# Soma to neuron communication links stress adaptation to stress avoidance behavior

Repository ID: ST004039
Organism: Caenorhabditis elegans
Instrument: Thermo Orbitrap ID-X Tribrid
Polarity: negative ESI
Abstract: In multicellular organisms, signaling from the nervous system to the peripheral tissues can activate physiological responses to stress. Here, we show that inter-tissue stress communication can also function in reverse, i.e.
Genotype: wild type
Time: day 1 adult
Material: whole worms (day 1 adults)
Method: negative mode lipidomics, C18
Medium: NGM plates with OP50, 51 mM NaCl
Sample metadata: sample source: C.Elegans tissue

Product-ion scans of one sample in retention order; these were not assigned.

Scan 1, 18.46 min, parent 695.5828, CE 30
strong (>30%): 283.2637 635.6177
medium (5-30%): 153.1326 163.0616 209.2605 328.8693 366.3711 392.3909 393.3957 603.5749

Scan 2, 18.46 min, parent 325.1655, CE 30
strong (>30%): 133.0403 325.1694

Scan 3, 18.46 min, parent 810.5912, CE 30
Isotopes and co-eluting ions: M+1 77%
strong (>30%): 100.9336 158.9747
medium (5-30%): 673.2379

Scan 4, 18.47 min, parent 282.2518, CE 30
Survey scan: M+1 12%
strong (>30%): 282.2518
medium (5-30%): 59.0137 99.0454 189.9335 201.0271 276.8557

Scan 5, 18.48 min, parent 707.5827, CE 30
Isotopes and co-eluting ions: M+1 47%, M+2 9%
strong (>30%): 152.9963 164.5837 196.7249 269.2485 618.5815

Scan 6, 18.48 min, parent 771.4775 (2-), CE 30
strong (>30%): 303.2329
medium (5-30%): 152.9958 304.2365 439.2256

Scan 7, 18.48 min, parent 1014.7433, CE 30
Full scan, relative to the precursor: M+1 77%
strong (>30%): 281.2488 301.2172
medium (5-30%): 125.9776 188.1064 220.8913 261.1115 329.0103 452.4084

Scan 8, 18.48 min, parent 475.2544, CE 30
strong (>30%): 59.0138 93.9594 107.9896 182.9967 244.9775

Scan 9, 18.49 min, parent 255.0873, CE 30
strong (>30%): 255.2326
medium (5-30%): 255.1981
weak (<5%): 255.1228 255.1617 255.2587

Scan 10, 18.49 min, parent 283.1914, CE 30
strong (>30%): 283.2641
weak (<5%): 283.1577 283.1972

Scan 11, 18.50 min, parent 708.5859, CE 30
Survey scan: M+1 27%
strong (>30%): 152.9968 192.0183 388.2812 618.5865 648.6247

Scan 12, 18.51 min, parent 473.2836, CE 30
strong (>30%): 59.0139 473.2810
medium (5-30%): 87.0089 109.1447 111.0447

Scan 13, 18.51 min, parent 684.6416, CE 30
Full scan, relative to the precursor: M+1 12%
strong (>30%): 162.8041 223.1445 446.1151 500.4748 625.6050

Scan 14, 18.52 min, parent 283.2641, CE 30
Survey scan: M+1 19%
strong (>30%): 283.2641
weak (<5%): 283.1972 283.3468

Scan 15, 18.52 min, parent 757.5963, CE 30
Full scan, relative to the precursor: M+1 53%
strong (>30%): 283.2641 284.2675 285.2711
medium (5-30%): 152.9967 277.2178 303.2343 305.2494
weak (<5%): 80.1139 121.0298

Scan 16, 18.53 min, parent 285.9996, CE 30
strong (>30%): 59.0138
medium (5-30%): 225.9790

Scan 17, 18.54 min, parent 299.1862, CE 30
strong (>30%): 59.0138 87.0088 217.0033
medium (5-30%): 58.9666

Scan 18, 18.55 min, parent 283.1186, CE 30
strong (>30%): 201.0249

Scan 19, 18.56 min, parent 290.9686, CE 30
strong (>30%): 61.9882
medium (5-30%): 59.0139 66.3506 249.9908

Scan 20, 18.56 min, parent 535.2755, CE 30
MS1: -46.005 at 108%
strong (>30%): 59.0138 61.9881 135.0748 293.2303 342.1105 435.0124

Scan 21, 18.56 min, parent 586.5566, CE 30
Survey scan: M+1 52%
strong (>30%): 586.5561
medium (5-30%): 61.9884 71.0267 264.2341 338.3442 374.0512

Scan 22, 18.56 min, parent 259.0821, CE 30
strong (>30%): 57.0349 59.0138 87.0087 113.0613 143.0719 196.9973 259.0851

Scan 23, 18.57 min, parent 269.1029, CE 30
strong (>30%): 141.0425 193.1595 269.1052

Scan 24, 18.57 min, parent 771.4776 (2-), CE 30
strong (>30%): 303.2330
medium (5-30%): 152.9956 304.2361 439.2255
weak (<5%): 295.2640

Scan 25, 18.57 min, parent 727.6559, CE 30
strong (>30%): 667.6375
medium (5-30%): 424.4144 425.4164 437.4208 665.6282 666.6339
weak (<5%): 253.2178 436.4171 668.6515

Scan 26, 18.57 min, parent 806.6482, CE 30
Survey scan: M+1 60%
strong (>30%): 141.0168

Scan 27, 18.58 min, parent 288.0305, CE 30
strong (>30%): 59.0138
medium (5-30%): 185.9628 203.9725 227.9726
weak (<5%): 228.9810

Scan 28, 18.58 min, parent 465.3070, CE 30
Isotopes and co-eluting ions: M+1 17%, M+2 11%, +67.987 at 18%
strong (>30%): 59.0138
medium (5-30%): 61.9882 405.2869

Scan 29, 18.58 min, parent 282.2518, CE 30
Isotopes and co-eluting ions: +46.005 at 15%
strong (>30%): 282.2519
medium (5-30%): 62.2582 67.5083 99.3538 104.4357 221.1572 267.2052

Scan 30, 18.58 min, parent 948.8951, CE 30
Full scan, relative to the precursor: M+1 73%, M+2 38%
strong (>30%): 664.6252 875.7232
medium (5-30%): 168.0427 283.2654 422.4036 665.6277
weak (<5%): 397.3623 616.6017

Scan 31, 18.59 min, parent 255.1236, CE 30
strong (>30%): 60.0228 173.0459 255.1231

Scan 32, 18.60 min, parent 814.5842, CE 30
strong (>30%): 281.2487 353.3417
medium (5-30%): 148.9523 267.2331 295.2644 309.2799 339.3289
weak (<5%): 325.3117

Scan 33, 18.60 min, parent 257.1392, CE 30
strong (>30%): 59.0140 87.0087 97.0658 120.0768 153.0919 257.1410

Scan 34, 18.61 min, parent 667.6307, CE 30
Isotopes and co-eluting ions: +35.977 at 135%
strong (>30%): 667.6370
medium (5-30%): 253.2168 352.3703 381.3721 423.4046 424.4120 425.4162 436.4169 437.4173 608.5947 619.6146
weak (<5%): 372.7865 399.3827 422.3954 607.5839

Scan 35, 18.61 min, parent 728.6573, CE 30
strong (>30%): 281.2492 668.6445
medium (5-30%): 210.1919 279.2329 653.0618 667.6403

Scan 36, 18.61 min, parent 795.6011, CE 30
strong (>30%): 235.0974 765.5828 780.6067
medium (5-30%): 85.0654 100.9334 158.9754 167.0349 220.0739 303.1615 766.5815 781.6051
weak (<5%): 129.0195 181.0515

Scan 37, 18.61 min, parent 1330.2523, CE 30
strong (>30%): 355.2778 664.6157 779.6331

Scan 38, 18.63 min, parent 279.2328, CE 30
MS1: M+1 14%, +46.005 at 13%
strong (>30%): 279.2328
medium (5-30%): 50.2692

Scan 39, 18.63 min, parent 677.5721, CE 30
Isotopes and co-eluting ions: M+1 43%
strong (>30%): 78.0799 168.5240 171.4314 238.4547 297.0207

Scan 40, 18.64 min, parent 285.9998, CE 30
strong (>30%): 59.0137
medium (5-30%): 59.0104 79.1121 201.9782

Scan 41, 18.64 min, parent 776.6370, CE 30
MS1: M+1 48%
strong (>30%): 91.3524 100.5955 100.9334 120.2138 139.3678 178.2855 575.6243 716.5912

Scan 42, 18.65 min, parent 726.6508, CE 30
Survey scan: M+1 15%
strong (>30%): 667.6337
medium (5-30%): 80.2630 97.8100 103.5886 131.4476 281.2497

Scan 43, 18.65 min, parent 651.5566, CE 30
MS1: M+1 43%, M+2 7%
strong (>30%): 225.2217 254.2479 268.2622 286.2737 337.3492 383.3582 408.3850 634.6169
medium (5-30%): 90.0408 509.0826

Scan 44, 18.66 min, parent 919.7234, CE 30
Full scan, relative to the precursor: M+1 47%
strong (>30%): 139.5889 845.7120

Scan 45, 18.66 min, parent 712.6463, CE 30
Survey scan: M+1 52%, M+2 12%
strong (>30%): 653.6287
medium (5-30%): 652.6257 654.6317

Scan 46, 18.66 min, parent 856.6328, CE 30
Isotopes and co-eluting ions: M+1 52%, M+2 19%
strong (>30%): 100.9335 158.9753
medium (5-30%): 161.9617 177.0829 222.9636 737.3340

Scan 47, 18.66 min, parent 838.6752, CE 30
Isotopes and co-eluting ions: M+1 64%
strong (>30%): 141.0170
medium (5-30%): 158.9756 215.0921 612.8312 657.3964

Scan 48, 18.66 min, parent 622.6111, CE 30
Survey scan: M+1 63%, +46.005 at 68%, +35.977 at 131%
strong (>30%): 378.3741 622.6143
medium (5-30%): 225.2223 335.3320 353.3428 392.3887 394.3679 574.5929 590.5883
weak (<5%): 286.2759 352.3585 379.3765

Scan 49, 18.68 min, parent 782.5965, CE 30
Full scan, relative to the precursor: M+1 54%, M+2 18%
strong (>30%): 100.9334 158.9754
medium (5-30%): 117.4801 722.6655

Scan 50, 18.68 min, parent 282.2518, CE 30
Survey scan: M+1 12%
strong (>30%): 282.2520
medium (5-30%): 55.5287 72.8383 73.4896 201.0247

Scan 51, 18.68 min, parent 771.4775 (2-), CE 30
strong (>30%): 303.2330
medium (5-30%): 152.9954 301.2184 304.2357 305.2469 439.2250
